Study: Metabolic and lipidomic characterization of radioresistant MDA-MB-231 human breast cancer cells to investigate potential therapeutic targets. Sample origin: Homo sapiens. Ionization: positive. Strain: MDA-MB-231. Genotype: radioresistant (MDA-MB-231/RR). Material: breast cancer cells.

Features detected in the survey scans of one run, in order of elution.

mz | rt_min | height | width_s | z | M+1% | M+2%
576.5 | 1.32 | 3.6e4 | 10 | - | - | -
768.5 | 1.32 | 2.5e4 | 2 | - | - | -
705.6 | 1.32 | 2.2e4 | 1 | - | - | -
769.6 | 1.32 | 2.0e4 | 1 | - | - | -
537.0 | 1.32 | 2.0e4 | 7 | - | - | -
1014.7 | 1.32 | 3.7e4 | 2 | - | - | -
833.0 | 1.32 | 3.4e4 | 10 | - | - | -
744.5 | 1.32 | 2.3e4 | 5 | - | - | -
719.5 | 1.32 | 2.1e4 | 7 | - | - | -
897.3 | 1.32 | 2.0e4 | 2 | - | - | -
566.3 | 1.32 | 1.9e4 | 1 | - | - | -
1014.3 | 1.33 | 4.2e4 | 9 | - | - | -
608.3 | 1.33 | 3.0e4 | 7 | - | - | -
772.6 | 1.33 | 2.0e4 | 5 | - | - | -
798.8 | 1.33 | 3.6e4 | 9 | - | - | -
821.0 | 1.33 | 3.2e4 | 9 | - | - | -
586.3 | 1.33 | 2.7e4 | 7 | - | - | -
790.1 | 1.33 | 2.7e4 | 9 | - | - | -
606.4 | 1.33 | 2.1e4 | 6 | - | - | -
798.1 | 1.33 | 3.0e4 | 4 | - | - | -
577.8 | 1.33 | 2.6e4 | 4 | - | - | -
1044.0 | 1.33 | 2.2e4 | 6 | - | - | -
671.7 | 1.33 | 2.1e4 | 4 | - | - | -
564.6 | 1.33 | 2.0e4 | 2 | - | - | -
814.3 | 1.33 | 1.9e4 | 4 | - | - | -
746.5 | 1.33 | 3.3e4 | 5 | 1 | 63 | -
985.8 | 1.33 | 2.9e4 | 4 | - | - | -
833.3 | 1.33 | 2.8e4 | 3 | - | - | -
795.4 | 1.33 | 2.2e4 | 7 | - | - | -
623.0 | 1.33 | 2.2e4 | 10 | - | - | -
830.4 | 1.33 | 2.1e4 | 5 | - | - | -
797.6 | 1.33 | 2.1e4 | 2 | - | - | -
1036.0 | 1.34 | 2.5e4 | 2 | - | - | -
684.0 | 1.34 | 2.3e4 | 10 | - | - | -
532.2 | 1.34 | 3.0e4 | 3 | 1 | 48 | -
808.5 | 1.34 | 2.7e4 | 6 | - | - | -
986.1 | 1.34 | 2.3e4 | 2 | - | - | -
750.5 | 1.34 | 2.2e4 | 1 | - | - | -
707.3 | 1.34 | 2.0e4 | 1 | - | - | -
820.7 | 1.34 | 3.2e4 | 2 | - | - | -
796.8 | 1.34 | 2.7e4 | 8 | - | - | -
576.3 | 1.34 | 2.5e4 | 1 | - | - | -
730.3 | 1.34 | 2.1e4 | 3 | - | - | -
606.9 | 1.34 | 2.0e4 | 10 | - | - | -
762.4 | 1.34 | 3.9e4 | 7 | - | - | -
782.6 | 1.34 | 3.8e4 | 6 | - | - | -
594.8 | 1.34 | 3.7e4 | 1 | - | - | -
1037.3 | 1.34 | 3.4e4 | 2 | - | - | -
625.3 | 1.34 | 2.5e4 | 8 | - | - | -
611.5 | 1.34 | 2.3e4 | 1 | - | - | -
1040.6 | 1.34 | 2.2e4 | 3 | - | - | -
1008.3 | 1.34 | 2.1e4 | 3 | - | - | -
668.1 | 1.34 | 2.0e4 | 1 | - | - | -
734.5 | 1.34 | 3.6e4 | 5 | 1 | 39 | -
684.1 | 1.34 | 2.4e4 | 4 | - | - | -
623.6 | 1.34 | 2.3e4 | 10 | - | - | -
706.5 | 1.34 | 2.3e4 | 8 | - | - | -
796.0 | 1.34 | 2.2e4 | 3 | - | - | -
824.2 | 1.34 | 2.1e4 | 3 | - | - | -
522.7 | 1.34 | 2.1e4 | 5 | - | - | -
594.4 | 1.35 | 3.8e4 | 7 | - | - | -
814.6 | 1.35 | 3.4e4 | 7 | - | - | -
1034.1 | 1.35 | 2.7e4 | 9 | - | - | -
792.3 | 1.35 | 2.3e4 | 8 | - | - | -
685.0 | 1.35 | 2.6e4 | 3 | - | - | -
565.1 | 1.35 | 2.4e4 | 2 | - | - | -
584.4 | 1.35 | 2.3e4 | 3 | - | - | -
780.5 | 1.35 | 2.1e4 | 2 | - | - | -
730.4 | 1.35 | 1.9e4 | 9 | - | - | -
830.6 | 1.35 | 1.9e4 | 14 | - | - | -
578.6 | 1.35 | 4.1e4 | 7 | - | - | -
532.2 | 1.35 | 3.5e4 | 3 | - | - | -
687.0 | 1.35 | 2.6e4 | 11 | 1 | 71 | -
748.3 | 1.35 | 2.1e4 | 5 | - | - | -
768.4 | 1.35 | 3.0e4 | 3 | - | - | -
1043.6 | 1.35 | 2.5e4 | 5 | - | - | -
746.2 | 1.35 | 2.9e4 | 2 | 1 | 52 | -
592.3 | 1.35 | 2.7e4 | 6 | - | - | -
795.8 | 1.35 | 2.2e4 | 3 | - | - | -
608.8 | 1.36 | 4.0e4 | 16 | - | - | -
910.7 | 1.36 | 2.3e4 | 1 | - | - | -
1168.2 | 1.36 | 1.9e4 | 5 | - | - | -
832.9 | 1.36 | 3.2e4 | 6 | - | - | -
814.9 | 1.36 | 3.0e4 | 3 | - | - | -
1008.8 | 1.36 | 2.3e4 | 1 | - | - | -
1040.8 | 1.36 | 2.2e4 | 7 | - | - | -
1168.5 | 1.36 | 2.2e4 | 5 | - | - | -
799.6 | 1.36 | 3.1e4 | 8 | - | - | -
720.8 | 1.36 | 2.8e4 | 2 | - | - | -
686.2 | 1.36 | 2.5e4 | 6 | - | - | -
504.7 | 1.36 | 1.9e4 | 1 | - | - | -
986.3 | 1.36 | 3.0e4 | 5 | - | - | -
704.5 | 1.36 | 2.7e4 | 7 | 1 | 50 | -
798.9 | 1.36 | 2.7e4 | 2 | - | - | -
731.6 | 1.36 | 2.0e4 | 2 | - | - | -
612.1 | 1.36 | 3.0e4 | 6 | - | - | -
810.4 | 1.36 | 2.7e4 | 5 | - | - | -
522.3 | 1.36 | 2.5e4 | 3 | - | - | -
825.0 | 1.36 | 2.5e4 | 3 | - | - | -
1041.6 | 1.36 | 2.4e4 | 2 | 1 | 88 | -
591.6 | 1.36 | 2.3e4 | 8 | - | - | -
1040.8 | 1.36 | 2.0e4 | 5 | - | - | -
896.2 | 1.37 | 3.7e4 | 18 | - | - | -
576.8 | 1.37 | 3.6e4 | 9 | - | - | -
577.9 | 1.37 | 2.9e4 | 7 | - | - | -
774.9 | 1.37 | 2.6e4 | 13 | - | - | -
564.3 | 1.37 | 2.4e4 | 4 | - | - | -
817.4 | 1.37 | 4.1e4 | 7 | - | - | -
800.0 | 1.37 | 3.5e4 | 3 | - | - | -
586.0 | 1.37 | 2.6e4 | 11 | - | - | -
624.8 | 1.37 | 2.5e4 | 12 | - | - | -
537.3 | 1.37 | 2.5e4 | 6 | - | - | -
564.8 | 1.37 | 2.3e4 | 2 | - | - | -
504.6 | 1.37 | 2.2e4 | 6 | - | - | -
1015.2 | 1.37 | 2.1e4 | 4 | - | - | -
734.6 | 1.37 | 4.1e4 | 4 | - | - | -
1039.2 | 1.37 | 2.5e4 | 4 | - | - | -
522.6 | 1.37 | 2.1e4 | 2 | - | - | -
828.0 | 1.37 | 2.0e4 | 4 | - | - | -
706.8 | 1.37 | 2.0e4 | 2 | - | - | -
985.4 | 1.37 | 4.1e4 | 3 | - | - | -
825.2 | 1.37 | 2.9e4 | 4 | - | - | -
811.6 | 1.37 | 2.0e4 | 10 | - | - | -
832.5 | 1.37 | 3.1e4 | 6 | - | - | -
775.1 | 1.37 | 2.6e4 | 6 | - | - | -
1043.2 | 1.37 | 2.1e4 | 1 | - | - | -
532.1 | 1.38 | 3.2e4 | 4 | - | - | -
677.1 | 1.38 | 2.3e4 | 4 | - | - | -
777.1 | 1.38 | 2.0e4 | 5 | - | - | -
829.3 | 1.38 | 2.0e4 | 2 | - | - | -
750.3 | 1.38 | 2.0e4 | 5 | - | - | -
895.2 | 1.38 | 3.3e4 | 6 | - | - | -
624.1 | 1.38 | 2.7e4 | 8 | - | - | -
814.2 | 1.38 | 2.5e4 | 4 | - | - | -
822.4 | 1.38 | 2.2e4 | 7 | - | - | -
792.5 | 1.38 | 2.1e4 | 8 | - | - | -
719.6 | 1.38 | 2.1e4 | 9 | - | - | -
834.2 | 1.38 | 2.8e4 | 7 | - | - | -
798.4 | 1.38 | 2.7e4 | 3 | - | - | -
795.4 | 1.38 | 2.7e4 | 2 | - | - | -
1169.4 | 1.38 | 2.4e4 | 7 | - | - | -
703.0 | 1.38 | 2.3e4 | 1 | - | - | -
843.1 | 1.38 | 2.3e4 | 3 | - | - | -
794.6 | 1.38 | 2.2e4 | 4 | - | - | -
1034.6 | 1.38 | 2.2e4 | 9 | - | - | -
785.8 | 1.38 | 3.9e4 | 1 | - | - | -
798.7 | 1.38 | 2.9e4 | 2 | - | - | -
809.4 | 1.38 | 2.1e4 | 9 | - | - | -
578.9 | 1.38 | 3.9e4 | 2 | - | - | -
806.5 | 1.38 | 3.0e4 | 2 | - | - | -
768.4 | 1.38 | 2.7e4 | 5 | - | - | -
577.6 | 1.38 | 2.7e4 | 4 | - | - | -
625.2 | 1.38 | 2.4e4 | 2 | - | - | -
783.6 | 1.38 | 2.3e4 | 9 | - | - | -
815.6 | 1.38 | 2.1e4 | 1 | - | - | -
612.4 | 1.38 | 2.0e4 | 5 | - | - | -
580.7 | 1.38 | 2.0e4 | 5 | - | - | -
835.1 | 1.39 | 3.0e4 | 4 | 1 | 77 | -
834.1 | 1.39 | 2.9e4 | 3 | - | - | -
773.2 | 1.39 | 2.6e4 | 3 | - | - | -
825.6 | 1.39 | 2.0e4 | 5 | - | - | -
780.4 | 1.39 | 1.9e4 | 2 | 1 | 75 | -
985.1 | 1.39 | 3.1e4 | 4 | - | - | -
833.0 | 1.39 | 2.9e4 | 6 | - | - | -
642.9 | 1.39 | 2.1e4 | 4 | - | - | -
619.3 | 1.39 | 2.1e4 | 1 | - | - | -
627.4 | 1.39 | 2.0e4 | 4 | - | - | -
563.0 | 1.39 | 4.1e4 | 2 | - | - | -
563.2 | 1.39 | 3.8e4 | 6 | - | - | -
626.0 | 1.39 | 2.1e4 | 6 | - | - | -
641.5 | 1.39 | 2.0e4 | 8 | - | - | -
626.5 | 1.39 | 2.3e4 | 4 | - | - | -
623.0 | 1.39 | 2.1e4 | 2 | - | - | -
769.3 | 1.39 | 2.1e4 | 5 | - | - | -
720.6 | 1.39 | 4.0e4 | 2 | - | - | -
810.6 | 1.39 | 3.3e4 | 5 | - | - | -
985.6 | 1.39 | 2.8e4 | 2 | - | - | -
833.8 | 1.39 | 2.6e4 | 17 | - | - | -
600.7 | 1.39 | 2.2e4 | 1 | - | - | -
806.7 | 1.39 | 2.2e4 | 2 | - | - | -
600.3 | 1.39 | 2.0e4 | 4 | - | - | -
746.6 | 1.40 | 2.9e4 | 6 | 1 | 77 | -
626.8 | 1.40 | 2.8e4 | 10 | - | - | -
607.0 | 1.40 | 2.3e4 | 11 | - | - | -
836.5 | 1.40 | 2.2e4 | 8 | - | - | -
676.3 | 1.40 | 2.1e4 | 7 | - | - | -
522.7 | 1.40 | 2.0e4 | 2 | - | - | -
631.2 | 1.40 | 2.0e4 | 3 | - | - | -
609.7 | 1.40 | 2.9e4 | 3 | - | - | -
772.8 | 1.40 | 2.4e4 | 11 | 1 | 75 | -
707.5 | 1.40 | 2.0e4 | 4 | - | - | -
579.0 | 1.40 | 3.9e4 | 2 | 1 | 49 | -
1034.4 | 1.40 | 2.6e4 | 11 | - | - | -
598.4 | 1.40 | 2.2e4 | 6 | - | - | -
827.0 | 1.40 | 2.2e4 | 1 | - | - | -
1031.4 | 1.40 | 2.0e4 | 1 | - | - | -
611.0 | 1.40 | 4.0e4 | 8 | - | - | -
584.7 | 1.40 | 3.4e4 | 1 | - | - | -
642.3 | 1.40 | 2.2e4 | 8 | - | - | -
607.6 | 1.40 | 2.1e4 | 6 | - | - | -
532.1 | 1.40 | 3.1e4 | 4 | - | - | -
703.4 | 1.40 | 3.0e4 | 7 | - | - | -
613.0 | 1.40 | 2.7e4 | 6 | - | - | -
1014.8 | 1.40 | 2.5e4 | 2 | - | - | -
825.3 | 1.40 | 2.2e4 | 1 | 1 | 77 | -
1041.4 | 1.40 | 2.2e4 | 3 | - | - | -
598.0 | 1.40 | 2.1e4 | 2 | - | - | -
522.9 | 1.40 | 2.0e4 | 6 | - | - | -
776.3 | 1.41 | 2.7e4 | 5 | - | - | -
721.3 | 1.41 | 2.6e4 | 8 | - | - | -
1041.4 | 1.41 | 2.3e4 | 8 | - | - | -
626.1 | 1.41 | 2.2e4 | 4 | - | - | -
835.4 | 1.41 | 2.1e4 | 4 | 1 | 67 | -
836.2 | 1.41 | 2.0e4 | 3 | - | - | -
732.0 | 1.41 | 2.5e4 | 1 | - | - | -
987.4 | 1.41 | 2.1e4 | 4 | - | - | -
813.0 | 1.41 | 2.1e4 | 3 | - | - | -
641.8 | 1.41 | 2.1e4 | 18 | - | - | -
578.6 | 1.41 | 4.2e4 | 14 | - | - | -
816.5 | 1.41 | 3.5e4 | 13 | - | - | -
744.4 | 1.41 | 2.5e4 | 7 | - | - | -
584.4 | 1.41 | 2.3e4 | 4 | - | - | -
834.6 | 1.41 | 2.0e4 | 6 | - | - | -
808.5 | 1.41 | 3.1e4 | 9 | - | - | -
777.9 | 1.41 | 2.7e4 | 4 | - | - | -
791.2 | 1.41 | 2.3e4 | 1 | - | - | -
615.5 | 1.41 | 2.0e4 | 1 | - | - | -
746.7 | 1.42 | 3.4e4 | 2 | - | - | -
798.5 | 1.42 | 3.4e4 | 4 | - | - | -
508.7 | 1.42 | 2.9e4 | 6 | - | - | -
775.9 | 1.42 | 2.4e4 | 4 | - | - | -
687.1 | 1.42 | 2.2e4 | 9 | - | - | -
824.4 | 1.42 | 2.1e4 | 5 | - | - | -
612.6 | 1.42 | 2.0e4 | 3 | - | - | -
610.6 | 1.42 | 4.0e4 | 2 | - | - | -
508.6 | 1.42 | 3.2e4 | 2 | - | - | -
718.5 | 1.42 | 3.0e4 | 8 | - | - | -
768.4 | 1.42 | 2.9e4 | 5 | - | - | -
704.5 | 1.42 | 2.8e4 | 8 | - | - | -
594.2 | 1.42 | 2.8e4 | 1 | - | - | -
783.6 | 1.42 | 2.8e4 | 9 | - | - | -
612.2 | 1.42 | 2.2e4 | 1 | - | - | -
1038.3 | 1.42 | 2.1e4 | 2 | - | - | -
616.9 | 1.42 | 2.1e4 | 5 | - | - | -
596.0 | 1.42 | 3.1e4 | 3 | - | - | -
833.7 | 1.42 | 3.0e4 | 2 | - | - | -
1020.6 | 1.42 | 2.0e4 | 1 | - | - | -
772.5 | 1.42 | 2.0e4 | 4 | - | - | -
1015.4 | 1.42 | 2.5e4 | 10 | - | - | -
815.2 | 1.42 | 3.5e4 | 4 | - | - | -
1035.4 | 1.42 | 2.5e4 | 4 | - | - | -
703.7 | 1.42 | 2.4e4 | 9 | - | - | -
808.8 | 1.42 | 2.2e4 | 1 | - | - | -
832.0 | 1.43 | 2.8e4 | 5 | - | - | -
897.2 | 1.43 | 2.6e4 | 3 | - | - | -
625.4 | 1.43 | 2.2e4 | 3 | - | - | -
792.4 | 1.43 | 2.0e4 | 4 | - | - | -
843.0 | 1.43 | 2.0e4 | 2 | - | - | -
563.2 | 1.43 | 4.1e4 | 7 | - | - | -
759.7 | 1.43 | 4.0e4 | 5 | - | - | -
795.4 | 1.43 | 2.2e4 | 5 | - | - | -
614.2 | 1.43 | 2.0e4 | 2 | - | - | -
796.0 | 1.43 | 2.7e4 | 6 | - | - | -
641.1 | 1.43 | 2.3e4 | 10 | - | - | -
590.9 | 1.43 | 2.2e4 | 6 | - | - | -
1014.2 | 1.43 | 4.2e4 | 5 | - | - | -
684.1 | 1.43 | 2.9e4 | 5 | - | - | -
985.5 | 1.43 | 2.7e4 | 1 | - | - | -
748.5 | 1.43 | 2.5e4 | 3 | - | - | -
504.6 | 1.43 | 2.1e4 | 4 | - | - | -
742.5 | 1.43 | 2.1e4 | 1 | - | - | -
766.4 | 1.43 | 2.1e4 | 8 | - | - | -
735.2 | 1.43 | 2.0e4 | 3 | - | - | -
1034.6 | 1.43 | 2.0e4 | 1 | - | - | -
626.9 | 1.43 | 3.2e4 | 5 | - | - | -
832.2 | 1.43 | 3.0e4 | 4 | - | - | -
985.7 | 1.43 | 2.4e4 | 2 | - | - | -
615.0 | 1.43 | 2.3e4 | 8 | - | - | -
522.4 | 1.43 | 2.2e4 | 8 | - | - | -
794.1 | 1.43 | 2.0e4 | 1 | - | - | -
1035.5 | 1.44 | 4.1e4 | 2 | - | - | -
612.2 | 1.44 | 3.2e4 | 2 | - | - | -
814.4 | 1.44 | 2.8e4 | 2 | - | - | -
606.9 | 1.44 | 2.7e4 | 8 | - | - | -
773.2 | 1.44 | 2.4e4 | 2 | - | - | -
777.3 | 1.44 | 2.3e4 | 7 | - | - | -
730.6 | 1.44 | 2.3e4 | 3 | - | - | -
564.3 | 1.44 | 2.3e4 | 4 | - | - | -
685.9 | 1.44 | 2.0e4 | 5 | - | - | -
800.0 | 1.44 | 3.8e4 | 2 | - | - | -
910.0 | 1.44 | 3.2e4 | 1 | - | - | -
815.4 | 1.44 | 2.8e4 | 3 | - | - | -
614.8 | 1.44 | 2.6e4 | 5 | - | - | -
784.9 | 1.44 | 4.0e4 | 5 | - | - | -
746.5 | 1.44 | 3.5e4 | 4 | - | - | -
1008.5 | 1.44 | 2.5e4 | 5 | - | - | -
577.2 | 1.44 | 2.2e4 | 7 | - | - | -
1033.4 | 1.44 | 2.0e4 | 4 | - | - | -
1042.5 | 1.44 | 2.4e4 | 11 | - | - | -
1038.8 | 1.44 | 2.2e4 | 2 | - | - | -
537.1 | 1.44 | 2.1e4 | 4 | - | - | -
834.4 | 1.44 | 2.1e4 | 1 | - | - | -
895.7 | 1.44 | 4.2e4 | 5 | - | - | -
1035.7 | 1.44 | 3.1e4 | 11 | 1 | 97 | -
799.1 | 1.44 | 3.0e4 | 1 | - | - | -
595.3 | 1.44 | 2.9e4 | 2 | - | - | -
623.0 | 1.44 | 2.1e4 | 11 | - | - | -
987.4 | 1.44 | 2.1e4 | 3 | - | - | -
749.3 | 1.44 | 2.0e4 | 6 | - | - | -
577.9 | 1.45 | 3.3e4 | 3 | - | - | -
797.5 | 1.45 | 2.6e4 | 14 | - | - | -
721.6 | 1.45 | 2.5e4 | 1 | - | - | -
898.3 | 1.45 | 2.2e4 | 1 | - | - | -
1156.8 | 1.45 | 3.3e4 | 1 | - | - | -
533.2 | 1.45 | 2.4e4 | 3 | - | - | -
1019.9 | 1.45 | 2.3e4 | 3 | - | - | -
1169.4 | 1.45 | 2.0e4 | 7 | - | - | -
608.7 | 1.45 | 4.0e4 | 1 | - | - | -
808.6 | 1.45 | 3.6e4 | 7 | - | - | -
792.5 | 1.45 | 3.5e4 | 0 | - | - | -
684.1 | 1.45 | 3.0e4 | 3 | - | - | -
627.2 | 1.45 | 2.9e4 | 2 | - | - | -
776.5 | 1.45 | 2.3e4 | 5 | - | - | -
986.7 | 1.45 | 2.2e4 | 3 | - | - | -
776.9 | 1.45 | 1.9e4 | 4 | - | - | -
703.5 | 1.45 | 3.2e4 | 6 | - | - | -
625.1 | 1.45 | 2.8e4 | 5 | 1 | 65 | -
843.1 | 1.45 | 2.4e4 | 11 | - | - | -
705.9 | 1.45 | 2.2e4 | 2 | - | - | -
794.6 | 1.45 | 2.1e4 | 7 | - | - | -
896.6 | 1.45 | 2.7e4 | 7 | - | - | -
577.7 | 1.45 | 2.6e4 | 1 | - | - | -
782.3 | 1.45 | 2.4e4 | 12 | - | - | -
625.3 | 1.45 | 2.1e4 | 1 | - | - | -
828.1 | 1.45 | 2.0e4 | 5 | - | - | -
782.6 | 1.46 | 3.4e4 | 8 | - | - | -
720.0 | 1.46 | 3.0e4 | 1 | - | - | -
671.1 | 1.46 | 2.7e4 | 4 | - | - | -
823.7 | 1.46 | 2.2e4 | 14 | - | - | -
773.5 | 1.46 | 2.0e4 | 5 | - | - | -
610.8 | 1.46 | 4.1e4 | 9 | - | - | -
782.7 | 1.46 | 2.8e4 | 5 | - | - | -
780.3 | 1.46 | 2.1e4 | 4 | - | - | -
720.7 | 1.46 | 4.1e4 | 1 | 1 | 69 | -
585.5 | 1.46 | 4.0e4 | 1 | - | - | -
774.9 | 1.46 | 2.9e4 | 3 | - | - | -
811.7 | 1.46 | 2.3e4 | 9 | - | - | -
625.6 | 1.46 | 2.1e4 | 3 | - | - | -
895.4 | 1.46 | 4.0e4 | 6 | - | - | -
734.5 | 1.46 | 3.9e4 | 4 | - | - | -
799.6 | 1.46 | 3.1e4 | 3 | - | - | -
791.4 | 1.46 | 2.8e4 | 4 | - | - | -
776.1 | 1.46 | 2.5e4 | 4 | - | - | -
625.0 | 1.46 | 2.3e4 | 3 | - | - | -
813.5 | 1.46 | 2.3e4 | 9 | - | - | -
754.6 | 1.46 | 2.0e4 | 2 | - | - | -
608.9 | 1.46 | 4.0e4 | 8 | - | - | -
826.2 | 1.46 | 3.6e4 | 2 | 1 | 45 | -
774.6 | 1.46 | 2.9e4 | 5 | - | - | -
579.8 | 1.46 | 2.4e4 | 2 | - | - | -
769.3 | 1.46 | 2.3e4 | 2 | - | - | -
806.4 | 1.46 | 2.2e4 | 6 | - | - | -
763.5 | 1.46 | 2.0e4 | 11 | - | - | -
633.2 | 1.46 | 2.0e4 | 4 | - | - | -
611.1 | 1.47 | 3.6e4 | 2 | - | - | -
772.5 | 1.47 | 2.8e4 | 2 | - | - | -
809.5 | 1.47 | 2.5e4 | 8 | - | - | -
752.4 | 1.47 | 2.5e4 | 7 | - | - | -
794.5 | 1.47 | 2.2e4 | 9 | - | - | -
580.2 | 1.47 | 2.1e4 | 5 | - | - | -
811.5 | 1.47 | 2.0e4 | 3 | - | - | -
719.6 | 1.47 | 2.0e4 | 10 | - | - | -
985.2 | 1.47 | 3.1e4 | 7 | - | - | -
831.9 | 1.47 | 2.9e4 | 4 | - | - | -
576.5 | 1.47 | 2.9e4 | 11 | - | - | -
822.7 | 1.47 | 2.7e4 | 14 | - | - | -
706.7 | 1.47 | 2.6e4 | 6 | - | - | -
707.5 | 1.47 | 2.6e4 | 5 | - | - | -
822.2 | 1.47 | 2.5e4 | 7 | - | - | -
596.4 | 1.47 | 2.0e4 | 1 | - | - | -
759.6 | 1.47 | 3.5e4 | 6 | - | - | -
593.0 | 1.47 | 3.5e4 | 4 | - | - | -
810.7 | 1.47 | 2.2e4 | 3 | - | - | -
583.0 | 1.47 | 2.0e4 | 8 | - | - | -
1040.7 | 1.47 | 2.0e4 | 2 | - | - | -
734.1 | 1.47 | 2.0e4 | 1 | - | - | -
579.3 | 1.47 | 3.3e4 | 7 | - | - | -
798.4 | 1.47 | 2.9e4 | 1 | - | - | -
744.4 | 1.47 | 2.7e4 | 8 | - | - | -
598.8 | 1.47 | 2.5e4 | 5 | 1 | 56 | -
812.5 | 1.47 | 2.3e4 | 5 | - | - | -
805.1 | 1.47 | 4.0e4 | 7 | - | - | -
578.4 | 1.47 | 3.9e4 | 6 | - | - | -
734.5 | 1.47 | 3.4e4 | 7 | - | - | -
508.6 | 1.47 | 2.8e4 | 7 | - | - | -
792.3 | 1.47 | 2.0e4 | 3 | - | - | -
686.1 | 1.47 | 2.0e4 | 4 | - | - | -
796.3 | 1.48 | 3.1e4 | 2 | - | - | -
595.8 | 1.48 | 3.0e4 | 18 | - | - | -
504.6 | 1.48 | 2.4e4 | 2 | - | - | -
